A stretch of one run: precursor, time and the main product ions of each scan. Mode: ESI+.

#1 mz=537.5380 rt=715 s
m/e | Abund
----- | -----
281.2935 | 13
282.2792 | 100
283.2833 | 28
284.2816 | 2
299.3013 | 22
300.3107 | 6
537.5408 | 3

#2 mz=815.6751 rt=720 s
m/e | Abund
----- | -----
321.2401 | 18
322.2455 | 5
495.4432 | 5
559.4412 | 4
559.5224 | 4
587.4690 | 7
703.5784 | 7
813.6658 | 11
813.7221 | 4
815.6754 | 100

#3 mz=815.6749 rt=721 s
m/e | Abund
----- | -----
321.2403 | 15
559.4292 | 6
587.4766 | 5
615.4964 | 3
703.5829 | 6
813.6601 | 12
815.6736 | 100

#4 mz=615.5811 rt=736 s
m/e | Abund
----- | -----
615.4511 | 2
615.5813 | 100

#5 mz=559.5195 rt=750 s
m/e | Abund
----- | -----
559.5192 | 100

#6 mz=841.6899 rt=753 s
m/e | Abund
----- | -----
321.2369 | 7
559.4276 | 6
585.4426 | 5
703.5851 | 8
704.5996 | 7
773.6648 | 20
774.6700 | 20
775.6710 | 6
839.6738 | 7
841.6901 | 100

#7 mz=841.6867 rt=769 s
m/e | Abund
----- | -----
319.2240 | 8
320.2252 | 5
321.2409 | 7
545.4591 | 4
559.4377 | 4
560.4368 | 3
585.4478 | 5
613.4791 | 5
773.6653 | 36
774.6672 | 19
775.6738 | 7
841.6912 | 100

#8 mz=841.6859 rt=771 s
m/e | Abund
----- | -----
319.2247 | 11
321.2320 | 3
523.4697 | 2
557.4160 | 2
559.4333 | 3
585.4490 | 5
613.4780 | 3
773.6648 | 40
774.6677 | 16
775.6702 | 5
841.6921 | 100

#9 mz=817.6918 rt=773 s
m/e | Abund
----- | -----
321.2421 | 13
814.5445 | 6
815.6721 | 53
817.6917 | 100

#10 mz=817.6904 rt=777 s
m/e | Abund
----- | -----
589.4818 | 5
815.6727 | 21
817.6900 | 100

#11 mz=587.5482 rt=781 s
m/e | Abund
----- | -----
587.5504 | 100

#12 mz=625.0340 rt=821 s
m/e | Abund
----- | -----
331.9539 | 1
351.9620 | 1
393.9699 | 2
413.9757 | 2
415.9730 | 2
455.9877 | 2
475.9946 | 3
477.9895 | 5
540.0060 | 12
541.0111 | 1
558.0174 | 5
622.0292 | 100
623.0325 | 18

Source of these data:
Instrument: maXis
Study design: Metabolite profiling of commercial and homemade yogurts, milk with yogurt culture, and organic milk from a food metabolomics class project. Samples differ by product type and brand, with a few runs of solvent blanks and standards.
Run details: method: C18 reverse phase, positive ESI, maXis Impact; run type: blank
Title: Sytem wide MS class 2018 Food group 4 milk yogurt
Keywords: yogurt, milk, food, GFOP
